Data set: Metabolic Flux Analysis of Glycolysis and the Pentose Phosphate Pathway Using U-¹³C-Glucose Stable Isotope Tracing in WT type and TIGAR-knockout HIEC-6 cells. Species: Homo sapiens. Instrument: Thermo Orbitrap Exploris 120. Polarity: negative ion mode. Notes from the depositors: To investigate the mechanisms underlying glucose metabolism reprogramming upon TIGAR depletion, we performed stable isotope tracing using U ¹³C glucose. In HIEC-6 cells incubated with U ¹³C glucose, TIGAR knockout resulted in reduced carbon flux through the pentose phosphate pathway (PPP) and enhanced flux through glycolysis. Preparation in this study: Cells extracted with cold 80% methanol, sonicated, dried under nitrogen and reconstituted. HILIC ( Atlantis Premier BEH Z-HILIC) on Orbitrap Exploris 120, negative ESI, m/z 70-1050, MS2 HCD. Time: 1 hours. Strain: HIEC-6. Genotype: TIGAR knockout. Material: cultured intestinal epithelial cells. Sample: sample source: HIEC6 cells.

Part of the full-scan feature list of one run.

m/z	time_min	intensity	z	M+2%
304.979	3.97	1.7e5	-	-
187.885	3.98	2.4e5	-	-
117.929	3.99	6.0e5	1	-
210.931	3.99	1.8e5	-	-
195.906	3.99	5.3e5	-	-
92.928	3.99	4.0e5	-	-
98.949	3.99	3.6e5	-	-
94.925	3.99	2.3e5	-	-
192.911	3.99	2.2e5	-	-
176.895	3.99	2.0e5	-	-
160.936	4.00	8.5e5	-	-
159.939	4.00	4.1e5	-	-
114.934	4.00	3.5e5	-	-
142.925	4.00	1.9e5	-	-
82.954	4.00	2.5e5	-	-
182.057	4.00	2.1e5	-	-
320.997	4.00	1.7e5	-	-
480.985	4.01	1.6e6	-	-
649.009	4.01	1.3e6	-	-
567.006	4.01	1.2e6	-	-
563.986	4.01	1.1e6	-	-
731.012	4.01	1.0e6	-	-
509.022	4.01	7.5e5	-	-
813.016	4.01	6.6e5	-	-
483.101	4.01	5.4e5	-	-
410.987	4.01	5.2e5	-	-
565.103	4.01	4.9e5	-	-
403.000	4.01	4.3e5	-	-
822.005	4.01	4.1e5	-	-
647.107	4.01	3.8e5	-	-
345.015	4.01	3.7e5	-	-
427.019	4.01	3.6e5	-	-
482.980	4.01	6.3e5	-	-
492.990	4.01	5.5e5	-	-
932.026	4.01	5.4e5	-	-
127.001	4.02	1.2e6	-	-
373.010	4.02	1.1e6	-	-
727.992	4.02	5.1e5	-	-
137.759	4.02	4.3e5	-	-
317.977	4.02	1.5e6	-	-
619.020	4.02	1.2e6	-	-
398.982	4.02	9.9e5	-	-
937.003	4.02	7.9e5	-	-
446.982	4.03	1.2e6	-	-
692.991	4.03	1.1e6	-	-
645.989	4.03	8.4e5	-	-
218.958	4.03	6.8e5	-	-
96.757	4.03	5.1e5	-	-
291.007	4.03	1.2e6	-	-
455.013	4.03	9.8e5	-	-
76.256	4.03	7.1e5	-	-
142.023	4.03	6.8e5	-	-
178.761	4.03	6.7e5	-	-
137.759	4.03	6.5e5	-	-
117.258	4.03	5.3e5	-	-
636.043	4.04	1.7e6	-	-
198.975	4.04	1.5e6	-	-
701.022	4.04	1.3e6	-	-
528.985	4.04	1.4e6	-	-
855.000	4.04	1.1e6	-	-
124.002	4.04	7.4e5	-	-
209.004	4.04	6.1e5	-	-
970.014	4.04	4.9e5	-	-
1045.054	4.04	5.9e5	-	-
554.040	4.05	1.7e6	-	-
537.017	4.05	1.5e6	-	-
364.979	4.05	1.5e6	-	-
76.256	4.05	7.0e5	-	-
780.031	4.05	1.8e6	-	-
106.784	4.05	1.2e6	-	-
96.757	4.05	7.0e5	-	-
964.055	4.05	6.3e5	-	-
370.017	4.06	1.7e6	-	-
534.023	4.06	1.8e6	-	-
288.014	4.06	9.2e5	-	-
606.787	4.06	8.6e5	-	-
783.026	4.06	6.1e5	-	-
158.260	4.06	5.3e5	-	-
862.034	4.07	1.2e6	-	-
223.013	4.07	1.1e6	-	-
1043.552	4.07	1.5e6	-	-
1014.030	4.07	1.4e6	-	-
198.976	4.08	1.5e6	-	-
908.071	4.08	9.8e5	-	-
962.550	4.08	7.2e5	-	-
96.757	4.08	6.4e5	-	-
137.759	4.08	6.0e5	-	-
826.068	4.08	1.6e6	-	-
252.047	4.08	1.0e6	-	-
223.027	4.09	1.2e6	-	-
88.672	4.09	8.4e5	-	-
882.052	4.09	9.5e5	-	-
76.256	4.09	6.8e5	-	-
551.010	4.09	1.7e6	-	-
920.547	4.09	1.4e6	-	-
932.027	4.09	1.2e6	-	-
714.998	4.09	1.2e6	-	-
472.037	4.09	1.0e6	-	-
879.016	4.09	7.1e5	-	-
200.973	4.09	5.1e5	-	-
469.007	4.10	1.4e6	-	-
223.013	4.10	9.3e5	-	-
305.039	4.11	7.8e5	-	-
390.034	4.12	1.1e6	-	-
891.025	4.12	7.3e5	-	-
97.784	4.12	5.2e5	-	-
223.027	4.12	9.8e5	-	-
124.002	4.12	7.3e5	-	-
937.002	4.12	7.1e5	-	-
938.081	4.13	1.6e6	-	-
562.004	4.13	4.9e5	-	-
308.031	4.13	7.5e5	-	-
509.022	4.14	1.2e6	-	-
1020.085	4.14	8.3e5	-	-
114.949	4.14	5.1e5	-	-
223.013	4.14	9.3e5	-	-
606.798	4.14	5.1e5	-	-
694.078	4.14	3.8e5	-	-
305.014	4.15	1.7e6	-	-
964.055	4.15	4.9e5	-	-
658.000	4.15	7.3e5	-	-
76.256	4.16	5.7e5	-	-
891.526	4.16	4.7e5	-	-
715.070	4.16	1.0e6	-	-
137.759	4.16	4.7e5	-	-
1014.531	4.17	1.4e6	-	-
986.012	4.17	1.0e6	-	-
1043.552	4.17	7.1e5	-	-
305.038	4.17	6.8e5	-	-
973.028	4.17	1.4e6	2	-
79.561	4.17	1.3e6	-	-
469.051	4.17	1.1e6	-	-
1045.055	4.17	5.3e5	-	-
117.258	4.17	4.0e5	-	-
482.987	4.18	7.1e5	-	-
606.787	4.18	6.3e5	-	-
962.551	4.18	6.1e5	-	-
387.047	4.18	5.5e5	-	-
308.031	4.18	5.2e5	-	-
575.997	4.18	4.8e5	-	-
76.256	4.18	4.8e5	-	-
82.003	4.18	2.8e5	-	-
904.009	4.19	9.1e5	-	-
263.012	4.19	4.8e5	-	-
740.003	4.20	9.8e5	-	-
469.007	4.20	9.0e5	-	-
551.010	4.20	7.2e5	-	-
223.013	4.20	7.0e5	-	-
591.025	4.20	5.7e5	-	-
855.000	4.20	2.6e5	-	-
209.004	4.21	3.7e5	-	-
410.987	4.21	1.0e6	-	-
1026.010	4.21	6.0e5	-	-
1015.033	4.21	4.3e5	-	-
974.032	4.21	3.7e5	-	-
447.035	4.21	2.3e5	-	-
427.019	4.22	9.4e5	-	-
932.528	4.22	6.4e5	-	-
76.256	4.22	3.4e5	-	-
114.949	4.22	3.3e5	-	-
987.013	4.22	3.2e5	-	-
728.992	4.22	3.0e5	-	-
564.986	4.22	2.4e5	-	-
944.007	4.22	8.0e5	1	-
809.995	4.22	3.8e5	-	-
574.993	4.23	1.7e6	-	-
492.990	4.23	1.1e6	-	-
895.019	4.23	3.7e5	-	-
518.028	4.23	1.7e6	-	-
70.449	4.23	6.6e5	-	-
158.260	4.23	2.0e5	-	-
354.021	4.23	1.5e6	-	-
846.040	4.23	9.4e5	-	-
928.043	4.23	4.8e5	-	-
328.985	4.23	4.5e5	-	-
365.031	4.23	2.4e5	-	-
764.037	4.24	1.5e6	1	-
272.019	4.24	9.0e5	-	-
345.015	4.24	8.7e5	-	-
741.005	4.24	2.8e5	-	-
388.038	4.24	2.2e5	-	-
823.007	4.24	2.2e5	-	-
944.508	4.24	3.6e5	-	-
249.053	4.24	3.1e5	-	-
384.972	4.24	2.4e5	-	-
316.979	4.25	6.9e5	-	-
985.510	4.25	5.3e5	-	-
905.010	4.25	3.9e5	-	-
73.029	4.25	2.1e5	-	-
318.980	4.25	1.8e5	-	-
201.071	4.25	1.8e6	-	-
813.016	4.26	5.9e5	-	-
727.992	4.26	5.5e5	-	-
726.994	4.26	3.5e5	-	-
400.984	4.26	1.8e5	-	-
822.006	4.26	9.6e5	-	-
567.006	4.26	8.0e5	-	-
862.004	4.26	6.7e5	-	-
562.988	4.26	5.8e5	-	-
780.001	4.26	5.7e5	-	-
903.507	4.26	4.7e5	-	-
996.989	4.26	3.3e5	-	-
447.035	4.26	3.0e5	-	-
862.505	4.26	2.9e5	-	-
120.032	4.26	2.7e5	-	-
650.013	4.26	2.2e5	-	-
387.043	4.27	5.6e5	-	-
955.987	4.27	5.3e5	-	-
644.991	4.27	5.6e5	-	-
493.994	4.27	1.8e5	-	-
645.989	4.28	7.5e5	-	-
968.469	4.28	2.7e5	-	-
305.038	4.28	2.3e5	-	-
484.978	4.28	2.1e5	-	-
480.985	4.28	1.6e6	-	-
317.977	4.28	1.4e6	-	-
563.986	4.28	1.0e6	-	-
398.982	4.28	8.0e5	-	-
482.979	4.28	4.0e5	-	-
143.022	4.28	9.9e5	-	-
791.982	4.28	5.2e5	-	-
318.974	4.28	3.2e5	-	-
709.979	4.29	3.0e5	-	-
956.489	4.29	2.4e5	-	-
780.502	4.29	1.9e5	-	-
714.955	4.29	1.7e5	-	-
423.112	4.30	8.0e5	1	-
1008.969	4.30	6.8e5	-	-
832.983	4.30	6.6e5	-	-
915.487	4.30	2.4e5	-	-
463.012	4.30	2.1e5	-	-
956.990	4.30	2.0e5	-	-
836.977	4.30	1.8e5	-	-
70.338	4.31	1.6e6	-	-
731.012	4.31	8.6e5	-	-
844.964	4.31	4.1e5	-	-
403.000	4.31	2.6e5	-	-
997.490	4.31	2.4e5	-	-
997.963	4.31	2.2e5	-	-
914.961	4.31	1.8e5	-	-
387.013	4.31	2.9e5	-	-
469.007	4.31	2.4e5	-	-
646.989	4.31	2.2e5	-	-
610.988	4.31	2.1e5	-	-
365.135	4.31	1.8e5	-	-
914.986	4.32	4.1e5	-	-
751.482	4.32	1.7e5	-	-
649.009	4.33	1.1e6	-	-
977.021	4.33	2.5e5	-	-
860.995	4.33	2.0e5	-	-
873.985	4.33	5.9e5	2	-
750.980	4.33	4.0e5	-	-
885.965	4.33	3.4e5	-	-
792.484	4.33	2.5e5	-	-
783.026	4.33	2.4e5	-	-
223.013	4.33	2.0e5	-	-
201.026	4.33	6.9e5	-	-
732.016	4.33	2.9e5	-	-
915.960	4.33	2.2e5	-	-
1020.950	4.33	2.1e5	-	-
668.952	4.33	2.1e5	-	-
926.967	4.34	5.0e5	1	-
967.968	4.34	3.4e5	-	-
803.962	4.34	2.3e5	-	-
979.949	4.34	1.8e5	-	-
141.013	4.35	5.4e5	-	-
343.124	4.35	1.9e5	-	-
750.956	4.35	1.9e5	-	-
762.961	4.36	2.8e5	-	-
164.039	4.36	9.5e5	-	-
574.054	4.36	2.6e5	-	-
738.060	4.36	1.9e5	-	-
246.042	4.37	1.0e6	-	-
116.929	4.37	8.5e5	-	-
168.989	4.37	3.4e5	-	-
492.051	4.37	3.3e5	-	-
656.057	4.37	2.2e5	-	-
119.017	4.37	7.2e5	-	-
335.148	4.37	2.5e5	-	-
410.048	4.37	2.3e5	-	-
696.989	4.37	2.2e5	-	-
200.054	4.37	1.6e6	-	-
217.003	4.37	4.8e5	-	-
143.991	4.38	2.4e5	-	-
119.017	4.39	1.0e6	-	-
116.972	4.39	6.0e5	-	-
216.099	4.39	2.3e5	-	-
833.957	4.39	2.2e5	-	-
778.992	4.39	2.1e5	-	-
319.095	4.39	2.6e5	-	-
238.969	4.39	2.2e5	-	-
221.031	4.40	5.9e5	1	100
191.984	4.40	5.9e5	-	-
246.110	4.40	2.6e5	-	-
203.029	4.40	2.0e5	-	-
190.986	4.41	2.2e5	-	-
208.119	4.41	2.8e5	-	-
290.088	4.41	2.6e5	-	-
751.954	4.42	2.2e5	-	-
117.929	4.42	2.5e5	-	-
196.994	4.42	2.1e5	-	-
154.947	4.44	4.8e5	-	-
191.984	4.45	6.1e5	-	-
158.939	4.45	1.7e6	-	-
156.028	4.45	1.2e6	-	-
141.020	4.45	5.3e5	-	-
223.028	4.46	5.7e5	-	-
114.949	4.46	2.8e5	-	-
754.010	4.46	2.7e5	-	-
590.004	4.46	1.8e5	1	-
171.039	4.46	6.0e5	-	-
178.984	4.46	5.6e5	-	-
237.091	4.46	4.1e5	1	-
566.043	4.46	3.2e5	1	-
672.007	4.46	3.0e5	1	-
648.046	4.46	2.9e5	1	-
192.911	4.46	2.2e5	-	-
172.958	4.47	1.1e6	-	-
196.994	4.47	1.0e6	-	-
320.034	4.47	5.9e5	1	-
195.906	4.47	5.8e5	1	-
221.031	4.47	5.6e5	-	-
402.037	4.47	5.0e5	1	-
484.040	4.47	3.8e5	1	-
114.934	4.47	3.3e5	-	-
238.031	4.47	3.1e5	-	-
236.953	4.47	3.0e5	-	-
83.025	4.47	2.8e5	-	-
314.930	4.47	2.0e5	1	-
249.987	4.47	1.7e5	-	-
154.947	4.47	1.8e6	-	-
88.040	4.47	1.1e6	1	-
215.065	4.47	3.5e5	-	-
189.966	4.47	2.9e5	-	-
250.985	4.47	2.9e5	-	-
232.925	4.47	2.5e5	-	-
176.895	4.47	2.3e5	-	-
203.029	4.47	2.3e5	-	-
170.043	4.47	2.0e5	-	-
581.054	4.47	1.8e5	-	-
154.062	4.47	1.8e6	-	-
272.883	4.47	4.6e5	-	-
298.130	4.47	2.2e5	-	-
179.056	4.47	2.0e5	-	-
167.044	4.48	1.2e6	1	-
487.178	4.48	6.9e5	1	-
146.059	4.48	4.4e5	-	-
253.086	4.48	2.7e5	-	-
257.076	4.48	2.5e5	-	-
256.091	4.48	2.1e5	-	-
555.077	4.48	1.9e5	-	-
570.088	4.48	1.9e5	-	-
203.020	4.48	9.5e5	-	-
205.018	4.48	2.7e5	-	-
269.088	4.48	2.4e5	-	-
258.987	4.48	2.1e5	-	-
809.176	4.49	2.6e5	-	-
276.014	4.49	1.8e5	-	-
100.934	4.50	1.8e6	-	-
84.045	4.50	1.2e6	-	-
295.102	4.50	3.5e5	-	-
335.095	4.50	3.5e5	-	-
314.110	4.50	1.2e6	-	-
125.036	4.50	9.9e5	-	-
731.218	4.50	9.4e5	1	-
201.071	4.50	8.9e5	-	-
262.001	4.50	4.3e5	-	-
503.146	4.50	3.3e5	-	-
981.271	4.50	2.1e5	-	-
164.976	4.50	2.1e5	-	-
671.197	4.50	1.8e5	-	-
97.041	4.50	1.7e5	-	-
101.072	4.51	1.8e6	1	-
649.215	4.51	1.7e6	1	-
146.059	4.51	1.3e6	-	-
563.167	4.51	1.2e6	1	-
817.266	4.51	1.2e6	1	9
115.921	4.51	1.2e6	-	-
244.974	4.51	1.2e6	1	-
182.987	4.51	8.1e5	-	-
494.117	4.51	7.7e5	1	-
348.048	4.51	6.6e5	-	-
347.051	4.51	5.9e5	1	39
82.030	4.51	5.6e5	-	-
493.120	4.51	4.5e5	-	-
985.317	4.51	4.3e5	1	-
99.950	4.51	4.3e5	-	-
813.221	4.51	3.8e5	1	-
228.068	4.51	3.6e5	-	-
98.025	4.51	3.1e5	-	-
662.170	4.51	1.8e5	-	-
203.087	4.51	1.4e6	-	-
243.976	4.51	1.4e6	1	36
84.045	4.51	1.2e6	-	-
330.024	4.51	3.7e5	-	-
101.934	4.51	3.0e5	-	-
753.200	4.51	1.9e5	-	-
86.025	4.51	1.9e5	-	-
132.923	4.51	1.8e5	-	-
395.116	4.51	1.1e6	-	-
